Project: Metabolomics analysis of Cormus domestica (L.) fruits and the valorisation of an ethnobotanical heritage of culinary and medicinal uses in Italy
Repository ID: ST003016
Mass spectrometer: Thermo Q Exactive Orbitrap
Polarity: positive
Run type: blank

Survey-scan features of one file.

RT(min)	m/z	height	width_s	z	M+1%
11.03	491.2847	1.7e6	2	1	27
11.03	103.3152	1.7e6	2	-	-
11.03	819.5169	1.7e6	2	1	50
11.03	89.2798	1.5e6	2	-	-
11.03	410.2573	1.4e6	1	2	47
11.03	89.2816	1.3e6	2	-	-
11.03	492.4039	1.1e6	2	-	-
11.03	459.2579	8.5e5	2	-	-
11.03	543.2238	8.5e5	2	-	-
11.03	691.4174	7.4e5	2	-	-
11.03	89.3913	7.4e5	1	-	-
11.03	89.3930	7.0e5	1	-	-
11.03	507.2623	3.1e6	2	1	28
11.03	422.3260	3.0e6	2	1	29
11.03	798.5875	2.3e6	2	1	63
11.03	478.3883	2.2e6	2	1	32
11.03	121.0282	2.1e6	2	-	-
11.03	499.2025	1.8e6	2	-	-
11.03	167.0336	1.8e6	2	-	-
11.03	113.1322	1.3e6	2	-	-
11.03	491.2086	1.3e6	2	-	-
11.03	466.3517	1.2e6	2	-	-
11.03	520.4350	1.1e6	2	1	39
11.03	493.2093	1.0e6	2	-	-
11.03	531.2784	9.0e5	2	-	-
11.03	501.1995	8.4e5	2	-	-
11.03	525.2350	7.9e5	2	-	-
11.03	261.1483	6.1e5	2	-	-
11.03	503.1993	6.0e5	1	-	-
11.04	400.2725	1.9e6	1	2	47
11.04	87.0612	1.2e6	2	-	-
11.04	87.0628	1.2e6	2	-	-
11.04	778.6184	1.0e6	1	-	-
11.04	71.0856	1.0e6	3	-	-
11.04	87.1727	6.2e5	1	-	-
11.04	101.0596	1.5e6	4	-	-
11.04	390.2889	1.3e6	1	-	-
11.04	71.0844	1.0e6	3	-	-
11.04	150.9686	5.1e5	249	-	-
11.04	500.4671	4.5e5	2	-	-
11.05	259.1901	3.1e6	2	1	16
11.05	143.0701	1.8e6	2	-	-
11.05	129.0546	1.7e6	2	-	-
11.05	439.2898	1.5e6	2	-	-
11.05	98.3231	1.5e6	2	-	-
11.05	479.2338	1.4e6	2	-	-
11.05	529.2712	1.2e6	2	-	-
11.05	175.0962	1.2e6	3	-	-
11.05	147.0650	1.1e6	2	-	-
11.05	273.2056	1.0e6	2	-	-
11.05	487.2933	1.0e6	2	-	-
11.05	84.8425	9.0e5	2	-	-
11.05	471.2395	8.9e5	2	-	-
11.05	84.8441	8.7e5	2	-	-
11.05	471.3162	6.4e5	1	-	-
11.05	799.5475	6.3e5	1	-	-
11.05	483.2295	5.7e5	1	-	-
11.05	76.0472	5.0e5	46	-	-
11.05	444.4045	1.6e6	2	-	-
11.05	446.3839	9.1e5	2	-	-
11.05	520.5805	7.3e5	3	-	-
11.05	671.4486	7.0e5	3	-	-
11.05	523.2554	6.6e5	2	-	-
11.06	508.5809	2.4e6	3	1	40
11.06	647.1651	1.3e6	2	-	-
11.06	648.1658	8.9e5	1	1	61
11.06	751.6054	6.7e5	2	-	-
11.06	349.2709	6.2e5	5	-	-
11.06	149.0053	6.0e5	3	-	-
11.06	118.9817	4.6e5	42	-	-
11.07	443.2675	1.6e6	2	-	-
11.07	376.3416	1.3e6	2	-	-
11.07	642.2097	1.1e6	2	1	54
11.07	427.3179	5.7e5	2	-	-
11.07	359.3151	1.8e6	3	-	-
11.07	397.2709	8.1e5	2	-	-
11.07	341.3044	7.2e5	3	-	-
11.08	267.2680	6.2e5	26	-	-
11.08	463.3388	4.6e5	1	-	-
11.08	183.1016	4.7e5	19	-	-
11.09	640.5867	2.1e6	2	1	43
11.09	351.2499	4.6e5	61	-	-
11.09	155.1059	4.5e5	8	-	-
11.10	481.2833	1.3e6	2	-	-
11.10	841.5788	1.2e6	2	1	50
11.10	508.3627	1.2e6	2	-	-
11.10	861.5475	1.1e6	2	1	66
11.10	494.3468	1.1e6	2	-	-
11.10	539.2585	1.1e6	2	1	39
11.10	546.4872	1.0e6	3	1	46
11.10	239.0546	5.7e5	1	-	-
11.10	666.6021	5.3e5	2	-	-
11.10	609.3390	4.4e5	45	-	-
11.11	781.1868	1.4e6	2	-	-
11.11	162.9915	1.4e6	31	-	-
11.11	782.1873	1.2e6	2	1	73
11.11	487.2449	1.1e6	2	-	-
11.11	776.2313	9.6e5	2	-	-
11.11	777.2313	8.4e5	2	1	78
11.11	568.4689	4.6e5	2	-	-
11.12	149.0075	1.7e6	3	-	-
11.12	338.2837	1.5e6	2	1	37
11.12	317.2448	6.7e5	2	-	-
11.12	111.0551	6.1e5	23	-	-
11.12	127.0751	5.2e5	30	-	-
11.12	239.1485	4.5e5	3	-	-
11.12	190.1258	4.5e5	25	-	-
11.12	171.1376	4.3e5	11	-	-
11.13	149.0057	9.2e5	6	-	-
11.13	363.2866	6.1e5	4	-	-
11.14	312.3258	4.9e5	2	-	-
11.14	159.0155	4.5e5	5	-	-
11.15	391.3174	1.1e6	2	-	-
11.15	397.3285	7.4e5	2	-	-
11.15	353.3021	7.1e5	2	-	-
11.16	149.0229	1.6e6	4	-	-
11.16	519.3648	7.0e5	3	-	-
11.16	477.3542	5.5e5	2	-	-
11.16	493.3862	5.0e5	1	-	-
11.16	536.6122	2.2e6	3	1	38
11.16	548.6122	9.1e5	3	-	-
11.17	149.0062	1.0e6	6	-	-
11.17	537.3756	6.8e5	2	-	-
11.17	82.9447	4.4e5	14	-	-
11.17	155.1058	5.0e5	7	-	-
11.17	155.0316	4.7e5	3	-	-
11.18	140.0679	6.0e5	57	-	-
11.18	302.2450	5.9e5	68	-	-
11.19	383.3990	8.7e5	2	-	-
11.19	539.3911	5.9e5	2	-	-
11.20	638.6072	7.7e5	2	-	-
11.20	162.9887	4.6e5	14	-	-
11.20	114.0548	4.5e5	9	-	-
11.20	668.6179	2.6e6	2	1	43
11.21	563.3912	7.9e5	2	-	-
11.21	393.3319	4.7e5	2	-	-
11.22	405.3333	1.0e6	3	-	-
11.22	197.0103	5.6e5	116	-	-
11.22	281.2471	4.5e5	7	-	-
11.23	565.4066	8.7e5	2	-	-
11.24	407.3127	1.9e6	2	-	-
11.24	149.0229	1.6e6	4	-	-
11.24	123.0414	4.5e5	3	-	-
11.25	350.3414	2.0e6	2	-	-
11.25	312.3257	2.3e6	2	1	28
11.25	334.3076	2.3e6	2	1	24
11.25	443.3032	1.6e6	8	-	-
11.25	721.1838	1.3e6	2	1	71
11.25	716.2287	1.1e6	2	1	63
11.25	441.3311	5.9e5	4	-	-
11.25	831.5736	5.9e5	7	1	59
11.25	237.0791	4.3e5	12	-	-
11.26	478.3884	3.2e6	7	1	34
11.26	464.3728	3.1e6	8	-	-
11.26	457.2707	1.8e6	6	-	-
11.26	149.0069	8.4e5	3	-	-
11.26	509.2845	7.9e5	6	-	-
11.26	409.3285	5.5e5	4	-	-
11.26	811.6048	4.9e5	7	1	59
11.26	377.3021	4.8e5	16	-	-
11.26	146.0027	4.5e5	13	-	-
11.26	401.3409	2.4e6	2	1	30
11.26	855.2052	1.3e6	2	1	75
11.26	397.3307	1.1e6	2	-	-
11.26	850.2498	7.8e5	2	1	70
11.26	456.4039	6.4e5	1	-	-
11.27	355.2517	1.1e6	2	-	-
11.27	369.2310	7.4e5	2	-	-
11.27	859.6046	5.9e5	5	-	-
11.27	553.4067	1.2e6	2	1	39
11.28	492.4038	1.1e6	8	1	34
11.28	465.3763	9.4e5	8	-	-
11.29	458.2743	5.7e5	5	-	-
11.31	579.4224	2.0e6	2	1	35
11.32	383.3990	8.5e5	2	-	-
11.32	696.6491	8.2e5	2	1	68
11.32	376.2971	7.6e5	2	-	-
11.32	666.6385	5.6e5	2	-	-
11.33	493.3491	1.1e6	2	-	-
11.33	327.2524	4.6e5	25	-	-
11.34	241.0289	4.7e5	57	-	-
11.34	149.0070	1.1e6	8	-	-
11.34	319.2603	6.8e5	2	-	-
11.34	391.3173	5.8e5	13	-	-
11.35	149.0228	1.8e6	4	-	-
11.35	433.3301	1.1e6	7	-	-
11.35	297.2785	7.8e5	2	-	-
11.35	578.6591	7.2e5	3	-	-
11.35	198.1274	4.8e5	22	-	-
11.35	409.3282	1.4e6	2	-	-
11.35	423.3439	5.1e5	2	-	-
11.36	419.3486	7.7e5	3	-	-
11.37	423.3220	5.7e5	3	-	-
11.37	273.1668	4.7e5	65	-	-
11.37	149.0058	9.6e5	25	-	-
11.38	421.3285	1.4e6	2	1	25
11.39	366.3726	8.9e5	2	-	-
11.39	388.3545	8.5e5	2	-	-
11.40	167.0335	8.2e5	3	-	-
11.40	183.1002	4.6e5	5	-	-
